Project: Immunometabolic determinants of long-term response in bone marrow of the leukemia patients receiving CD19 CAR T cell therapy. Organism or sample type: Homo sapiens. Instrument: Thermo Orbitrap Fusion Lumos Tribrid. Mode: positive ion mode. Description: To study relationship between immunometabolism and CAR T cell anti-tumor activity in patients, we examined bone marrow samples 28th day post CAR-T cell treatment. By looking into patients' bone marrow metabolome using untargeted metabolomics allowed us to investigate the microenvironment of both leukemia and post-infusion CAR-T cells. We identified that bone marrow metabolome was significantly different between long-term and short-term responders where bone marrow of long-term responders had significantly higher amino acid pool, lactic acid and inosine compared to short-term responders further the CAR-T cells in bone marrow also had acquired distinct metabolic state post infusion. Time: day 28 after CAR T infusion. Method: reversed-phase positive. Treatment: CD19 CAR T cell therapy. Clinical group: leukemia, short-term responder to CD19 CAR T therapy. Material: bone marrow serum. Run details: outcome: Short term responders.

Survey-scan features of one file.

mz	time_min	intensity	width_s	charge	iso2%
413.2665	0.98	9.7e5	4	-	-
584.9859	0.98	9.0e5	3	-	-
394.0836	0.98	8.8e5	5	-	-
270.9777	0.98	8.2e5	3	-	-
825.8375	0.98	8.1e5	3	-	-
175.0673	0.98	7.3e5	6	-	-
621.8741	0.98	5.8e5	3	-	-
1009.3081	0.99	5.0e6	3	-	-
1084.7803	0.99	4.8e6	3	-	-
1212.7669	0.99	4.6e6	3	-	-
1246.7612	0.99	4.4e6	3	-	-
601.3842	0.99	4.4e6	3	2	-
1043.3018	0.99	4.3e6	3	2	-
813.3331	0.99	4.0e6	3	2	-
1077.2950	0.99	4.0e6	3	-	-
574.8756	0.99	3.8e6	3	-	-
745.3459	0.99	3.7e6	3	2	-
847.3264	0.99	3.7e6	3	2	-
779.3393	0.99	3.7e6	3	2	-
1058.7738	0.99	3.7e6	2	-	-
327.0516	0.99	3.7e6	4	-	-
1111.2881	0.99	3.7e6	3	2	-
677.3585	0.99	3.6e6	3	2	-
949.3075	0.99	3.5e6	3	-	-
820.8185	0.99	3.4e6	3	-	-
881.3204	0.99	3.3e6	3	2	-
531.0137	0.99	3.3e6	4	-	-
915.3136	0.99	3.2e6	3	-	-
1314.7492	0.99	3.2e6	2	-	-
888.8058	0.99	3.2e6	2	-	-
1220.7545	0.99	3.1e6	2	-	-
1186.7612	0.99	3.1e6	2	-	-
1280.7544	0.99	3.1e6	2	-	-
1152.7675	0.99	2.9e6	3	-	-
666.9887	0.99	2.8e6	3	-	-
1145.2820	0.99	2.7e6	3	-	-
1126.7609	0.99	2.6e6	2	-	-
1065.4620	0.99	2.6e6	2	-	-
599.0014	0.99	2.5e6	3	-	-
1179.2759	0.99	2.5e6	2	2	-
116.0706	0.99	2.4e6	4	-	-
734.9763	0.99	2.3e6	3	-	-
1017.2950	0.99	2.2e6	3	-	-
1116.1116	0.99	2.2e6	2	-	-
609.3709	0.99	2.2e6	3	2	-
802.9632	0.99	2.1e6	3	-	-
684.9263	0.99	2.1e6	3	-	-
1051.2887	0.99	2.1e6	3	-	-
1048.1247	0.99	2.1e6	2	-	-
650.9325	0.99	2.0e6	3	-	-
1138.7702	0.99	2.0e6	3	-	-
1070.7825	0.99	2.0e6	4	-	-
922.8823	0.99	2.0e6	2	-	-
463.0265	0.99	1.9e6	4	-	-
1088.1253	0.99	1.9e6	2	-	-
1093.4498	0.99	1.9e6	2	-	-
854.8935	0.99	1.9e6	3	-	-
1288.7420	0.99	1.9e6	3	-	-
956.7929	0.99	1.8e6	3	1	-
1133.4493	0.99	1.7e6	2	-	-
1206.7580	0.99	1.7e6	3	-	-
888.8877	0.99	1.6e6	2	-	-
135.0028	0.99	1.5e6	6	-	-
313.0361	0.99	1.3e6	4	-	-
1119.2756	0.99	1.2e6	3	-	-
195.0992	0.99	1.2e6	7	-	-
992.7889	0.99	1.0e6	4	-	-
720.9603	0.99	9.9e5	3	-	-
779.8995	0.99	9.8e5	2	-	-
1088.7930	0.99	9.6e5	2	-	-
677.9184	0.99	8.3e5	2	-	-
752.8310	1.00	4.4e6	3	-	-
711.3520	1.00	4.4e6	2	2	-
310.9130	1.00	4.4e6	4	-	-
684.8438	1.00	3.6e6	3	-	-
616.8568	1.00	2.6e6	2	-	-
643.3648	1.00	2.5e6	3	2	-
532.8949	1.00	2.1e6	3	-	-
448.8867	1.00	1.3e6	3	-	-
540.8874	1.00	1.3e6	3	-	-
171.0628	1.00	1.2e6	9	-	-
584.8629	1.00	1.2e6	2	-	-
259.0641	1.00	9.8e5	3	-	-
201.0733	1.00	8.9e5	9	-	-
178.2898	1.01	3.8e6	4	-	-
698.8485	1.01	3.4e6	3	-	-
174.9380	1.01	2.7e6	4	-	-
164.9205	1.01	2.0e6	3	-	-
258.8993	1.01	1.2e6	3	-	-
106.9505	1.01	9.2e5	4	-	-
726.8279	1.02	4.7e6	2	-	-
178.2870	1.02	4.4e6	3	-	-
598.8398	1.02	3.4e6	3	-	-
200.0406	1.03	4.6e6	3	-	-
219.0830	1.03	4.6e6	3	-	-
178.0587	1.03	3.6e6	5	-	-
120.0032	1.03	3.0e6	2	-	-
393.0834	1.03	2.6e6	8	-	-
188.1394	1.03	2.5e6	2	-	-
197.1009	1.03	2.2e6	3	-	-
248.9989	1.04	5.1e6	2	-	-
219.0264	1.04	4.1e6	4	-	-
152.0318	1.04	4.0e6	2	-	-
134.0188	1.04	3.4e6	2	-	-
177.0247	1.04	3.4e6	2	-	-
207.0142	1.04	3.3e6	2	-	-
155.0427	1.04	2.5e6	2	-	-
222.8887	1.04	2.4e6	5	-	-
169.9857	1.04	2.4e6	2	-	-
180.9040	1.04	1.4e6	2	-	-
105.1103	1.04	1.3e6	2	-	-
310.9992	1.04	1.2e6	2	-	-
142.0474	1.05	2.3e6	2	-	-
136.0478	1.05	1.9e6	2	-	-
163.1092	1.05	9.9e5	2	-	-
153.1272	1.05	8.7e5	5	-	-
496.8382	1.05	7.6e5	4	-	-
102.0548	1.05	6.9e5	2	-	-
154.0474	1.05	5.9e5	2	-	-
192.0241	1.06	3.0e6	3	-	-
318.9696	1.06	2.5e6	4	-	-
170.0422	1.06	2.3e6	3	-	-
214.0060	1.06	2.0e6	2	-	-
378.9250	1.06	1.7e6	3	-	-
320.9666	1.06	1.7e6	4	-	-
271.9646	1.06	1.5e6	3	-	-
376.9279	1.06	1.4e6	3	-	-
441.0739	1.06	1.3e6	3	-	-
220.0666	1.06	1.1e6	3	-	-
316.1112	1.06	8.1e5	2	-	-
333.9647	1.06	6.4e5	3	-	-
261.0109	1.07	4.6e6	3	1	30
198.0847	1.07	3.0e6	3	-	-
176.1028	1.07	2.9e6	3	-	-
280.0915	1.07	2.8e6	3	1	-
325.1124	1.07	2.4e6	3	1	-
159.0763	1.07	2.3e6	3	-	-
127.0387	1.07	1.5e6	3	-	-
499.0324	1.07	1.4e6	3	1	67
198.0970	1.07	1.3e6	3	-	-
221.0420	1.07	1.1e6	3	-	-
385.1311	1.07	8.2e5	3	-	-
616.9464	1.07	6.1e5	3	-	-
380.9405	1.07	6.1e5	3	-	-
338.0502	1.07	6.0e5	2	-	-
165.0754	1.08	4.4e6	3	1	-
193.1544	1.08	3.9e6	3	-	-
323.0111	1.08	3.9e6	5	-	-
183.0861	1.08	3.4e6	3	1	-
263.0265	1.08	2.5e6	3	1	51
147.0650	1.08	2.1e6	3	-	-
261.0366	1.08	1.9e6	4	-	-
145.0494	1.08	1.9e6	7	1	-
129.0544	1.08	1.7e6	2	-	-
111.0439	1.08	7.0e5	3	-	-
140.0679	1.09	2.2e6	2	-	-
146.0809	1.09	1.4e6	3	-	-
325.0268	1.09	1.3e6	3	-	-
380.9695	1.09	1.1e6	5	-	-
252.1075	1.09	7.9e5	2	-	-
274.0894	1.09	7.2e5	3	-	-
126.1363	1.09	6.1e5	5	-	-
203.1500	1.10	2.6e6	3	1	-
309.1290	1.10	1.6e6	3	1	-
262.9068	1.10	1.5e6	6	-	-
331.1110	1.10	7.2e5	3	-	-
154.0586	1.11	9.9e5	2	-	-
249.1556	1.11	9.7e5	3	-	-
382.8655	1.11	6.4e5	5	-	-
365.1052	1.12	1.4e6	3	1	-
181.0083	1.12	5.9e5	3	-	-
188.1030	1.13	9.7e5	2	-	-
276.1190	1.14	3.4e6	3	1	-
298.1012	1.14	1.6e6	3	1	-
147.0764	1.14	1.1e6	5	-	-
320.0830	1.14	9.1e5	3	-	-
138.0550	1.14	7.8e5	2	-	-
127.0388	1.14	6.5e5	2	-	-
115.0367	1.14	6.3e5	3	-	-
138.0525	1.16	4.1e6	3	-	-
114.0662	1.16	2.7e6	2	-	-
160.0345	1.16	1.6e6	3	-	-
143.0812	1.16	8.7e5	2	-	-
527.1582	1.17	1.3e6	4	1	-
130.0498	1.17	1.1e6	8	-	-
150.9978	1.17	7.7e5	2	-	-
434.9917	1.18	9.2e5	3	-	-
171.0764	1.18	8.9e5	5	-	-
339.0380	1.18	7.7e5	5	-	-
478.9552	1.18	6.6e5	2	-	-
457.0209	1.19	1.4e6	2	-	-
398.9889	1.19	8.3e5	2	-	-
456.9736	1.19	8.0e5	4	-	-
381.9860	1.19	1.7e6	7	1	37
131.0815	1.19	1.6e6	3	-	-
145.0495	1.19	1.1e6	16	-	-
341.9937	1.19	1.0e6	2	-	-
339.9961	1.19	9.9e5	2	-	-
246.0908	1.19	6.3e5	3	-	-
360.0471	1.19	6.0e5	5	-	-
974.1528	1.20	2.5e6	3	1	-
353.0356	1.20	1.9e6	5	-	-
943.2237	1.20	1.8e6	3	1	-
178.2869	1.20	1.6e6	4	-	-
296.0462	1.20	1.3e6	3	-	-
965.1571	1.20	1.2e6	3	1	-
674.0733	1.20	8.4e5	7	-	-
344.0139	1.20	7.7e5	23	-	-
667.1056	1.20	7.3e5	4	-	-
175.1078	1.20	6.2e5	3	-	-
930.1886	1.21	3.7e6	2	1	-
952.1709	1.21	3.5e6	3	1	-
293.0730	1.21	2.8e6	2	-	-
921.1939	1.21	2.8e6	2	-	-
161.0638	1.21	2.4e6	3	-	-
607.1701	1.21	2.4e6	3	-	-
943.1755	1.21	1.8e6	3	-	-
645.1212	1.21	1.4e6	4	1	-
293.0621	1.21	1.4e6	3	-	-
585.1879	1.21	1.1e6	2	-	-
921.2428	1.21	8.7e5	2	-	-
899.2588	1.21	7.8e5	2	-	-
176.1283	1.21	6.6e5	3	-	-
119.0161	1.22	1.2e6	3	-	-
521.2087	1.22	7.0e5	2	-	-
673.1162	1.23	2.3e6	5	1	-
315.0969	1.23	1.8e6	11	-	-
682.0633	1.23	1.7e6	6	1	-
965.2063	1.23	9.2e5	4	-	-
318.0870	1.23	6.0e5	7	-	-
373.0983	1.24	3.5e6	20	1	-
257.0744	1.24	2.0e6	6	-	-
389.9733	1.24	1.6e6	3	-	-
268.2455	1.24	1.6e6	36	-	-
223.0637	1.24	1.5e6	20	-	-
324.0015	1.24	1.1e6	19	-	-
279.0563	1.24	7.0e5	5	-	-
417.0024	1.24	6.9e5	5	-	-
695.0979	1.24	6.6e5	5	-	-
375.0175	1.24	6.3e5	5	-	-
704.0451	1.24	6.1e5	5	-	-
367.9912	1.25	4.1e6	8	1	-
339.0378	1.25	1.4e6	5	-	-
392.9851	1.25	9.7e5	2	-	-
398.9891	1.25	8.3e5	3	-	-
355.0114	1.26	4.0e6	3	-	-
317.0559	1.26	3.9e6	8	-	-
357.0082	1.26	2.3e6	2	-	-
673.0688	1.26	2.1e6	8	-	-
217.1047	1.26	1.4e6	15	-	-
359.0075	1.26	1.3e6	3	-	-
342.0147	1.26	7.2e5	12	-	-
355.0251	1.27	3.4e6	8	1	-
660.0816	1.27	2.8e6	10	1	-
354.0410	1.27	1.3e6	6	-	-
647.1010	1.27	9.8e5	5	-	-
649.0985	1.27	7.8e5	3	-	-
943.1761	1.28	2.1e6	8	1	18
114.0549	1.28	2.0e6	6	-	-
175.0314	1.28	1.5e6	6	-	-
651.0875	1.28	1.3e6	11	1	-
915.2257	1.28	7.5e5	5	-	-
930.1896	1.29	4.6e6	7	1	-
629.1052	1.29	3.6e6	12	1	-
901.2367	1.29	1.1e6	7	1	-
297.0823	1.29	1.0e6	31	-	-
955.2002	1.29	1.0e6	5	-	-
977.1810	1.29	6.5e5	7	-	-
921.1950	1.30	4.4e6	8	1	21
623.1353	1.30	2.9e6	8	1	-
331.0446	1.30	2.2e6	8	-	-
609.1467	1.30	1.7e6	6	-	-
178.2900	1.30	1.6e6	5	-	-
212.1029	1.30	1.5e6	3	-	-
585.1885	1.30	1.3e6	7	-	-
676.0480	1.30	7.8e5	11	-	-
299.0613	1.30	6.6e5	16	-	-
102.0548	1.30	6.2e5	6	-	-
187.0714	1.31	2.3e6	8	-	-
249.1080	1.31	1.2e6	5	-	-
159.0764	1.31	1.1e6	9	-	-
877.2777	1.31	5.9e5	6	-	-
166.0260	1.33	1.2e6	5	-	-
125.1291	1.33	1.0e6	3	-	-
215.0162	1.33	9.4e5	3	-	-
217.0819	1.33	6.4e5	14	-	-
932.1948	1.33	6.2e5	8	-	-
236.0960	1.34	2.9e6	11	-	-
347.0159	1.34	2.5e6	14	-	-
177.0870	1.34	2.3e6	19	-	-
277.1034	1.34	6.4e5	3	-	-
959.1433	1.34	5.9e5	8	-	-
217.1296	1.35	9.4e5	2	-	-
920.1994	1.35	6.3e5	10	-	-
119.0895	1.36	1.6e6	2	-	-
763.2292	1.36	1.5e6	4	1	-
349.0177	1.36	1.1e6	8	-	-
461.1479	1.36	7.6e5	5	-	-
587.2732	1.37	4.3e6	3	1	14
596.2680	1.37	3.0e6	2	-	-
754.2343	1.37	2.5e6	3	1	-
484.1256	1.37	2.3e6	4	-	-
302.0196	1.37	2.1e6	22	-	-
148.1184	1.37	1.7e6	4	-	-
178.2871	1.37	1.4e6	4	-	-
807.1455	1.37	9.8e5	4	1	-
493.1205	1.37	9.0e5	3	-	-
460.1482	1.37	7.8e5	4	-	-
496.1491	1.38	1.3e6	4	-	-
350.0157	1.38	9.9e5	3	-	-
579.2227	1.39	1.6e6	3	-	-
798.1507	1.39	1.1e6	5	1	37
588.2177	1.39	8.7e5	3	-	-
141.9585	1.40	2.6e6	2	-	-
454.0936	1.40	2.4e6	3	1	-
463.0884	1.40	2.1e6	3	-	-
667.0527	1.40	8.6e5	12	-	-
269.1245	1.40	8.6e5	3	-	-
113.9637	1.40	8.1e5	3	-	-
203.1390	1.41	3.1e6	3	1	-
476.0751	1.41	1.2e6	3	-	-
974.1061	1.41	8.7e5	11	1	-
217.1548	1.41	6.7e5	2	-	-
186.1126	1.42	4.3e6	3	-	-
353.0294	1.42	7.6e5	6	-	-
335.0193	1.43	2.6e6	5	-	-
219.0977	1.43	2.0e6	3	-	-
695.0041	1.43	1.5e6	5	1	19
139.9820	1.43	1.2e6	2	-	-
358.0004	1.43	8.9e5	5	-	-
181.0530	1.43	8.5e5	2	-	-
965.1116	1.43	8.2e5	5	1	-
245.0769	1.44	2.9e6	3	-	-
673.0222	1.44	2.6e6	5	1	21
267.0588	1.44	2.6e6	2	-	-
336.0187	1.44	2.4e6	5	-	-
189.1234	1.44	1.9e6	3	-	-
209.0556	1.44	1.7e6	2	-	-
311.0356	1.44	1.5e6	5	1	-
690.0478	1.44	1.2e6	3	1	-
293.0253	1.44	1.1e6	5	-	-
125.9863	1.44	9.9e5	5	-	-
703.9986	1.44	9.2e5	6	1	-
357.0012	1.44	8.3e5	4	-	-
155.0451	1.44	7.6e5	3	-	-
672.0265	1.44	6.7e5	4	-	-
729.0091	1.44	6.4e5	4	1	-
315.0071	1.44	6.1e5	7	-	-
142.0862	1.44	6.1e5	3	-	-
162.0760	1.44	5.9e5	4	-	-
192.1594	1.45	3.2e6	3	-	-
354.0411	1.45	3.1e6	5	1	-
148.0968	1.45	2.9e6	3	-	-
682.0169	1.45	1.8e6	5	1	-
434.9915	1.45	1.4e6	5	1	-
707.0276	1.45	8.6e5	4	1	27
354.0291	1.45	8.0e5	5	-	-
197.0764	1.45	6.6e5	5	-	-
139.9820	1.46	2.1e6	2	-	-
113.9636	1.46	2.0e6	3	-	-
158.0028	1.46	1.1e6	5	-	-
127.1397	1.47	2.2e6	5	-	-
203.0526	1.47	1.3e6	9	-	-
269.0744	1.47	8.9e5	2	-	-
110.0712	1.47	5.9e5	3	-	-
144.1018	1.48	2.2e6	2	-	-
527.0247	1.48	1.8e6	3	1	-
145.0495	1.48	1.1e6	13	-	-
192.0325	1.48	1.0e6	4	-	-
252.9879	1.48	8.6e5	3	-	-
270.9986	1.48	8.2e5	3	-	-
841.0505	1.48	6.4e5	3	1	-
115.0501	1.48	5.7e5	3	-	-
390.9831	1.49	4.6e6	2	-	-
157.0971	1.49	4.2e6	2	-	-
673.0712	1.49	2.3e6	2	1	-
268.9603	1.49	2.1e6	3	-	-
152.0090	1.49	2.0e6	2	-	-
503.0475	1.49	1.8e6	3	-	-
359.0457	1.49	1.8e6	2	-	-
141.0406	1.49	1.8e6	2	-	-
504.0472	1.49	1.7e6	3	-	-
228.1683	1.49	1.7e6	3	-	-
375.0107	1.49	1.6e6	3	-	-
514.0372	1.49	1.2e6	3	1	-
126.0297	1.49	1.2e6	2	-	-
170.0193	1.49	1.0e6	2	-	-
539.0483	1.49	1.0e6	3	1	-
397.0443	1.49	8.6e5	3	-	-
266.9840	1.49	7.7e5	3	-	-
178.0862	1.49	7.1e5	3	-	-
149.0233	1.49	6.8e5	85	-	-
373.0168	1.49	6.0e5	10	-	-
262.1286	1.50	5.0e6	2	-	-
280.1390	1.50	4.8e6	2	-	-
185.0305	1.50	2.8e6	3	-	-
166.0724	1.50	1.9e6	2	-	-
158.1175	1.50	1.8e6	2	-	-
252.1681	1.50	1.6e6	2	-	-
224.1733	1.50	1.5e6	2	-	-
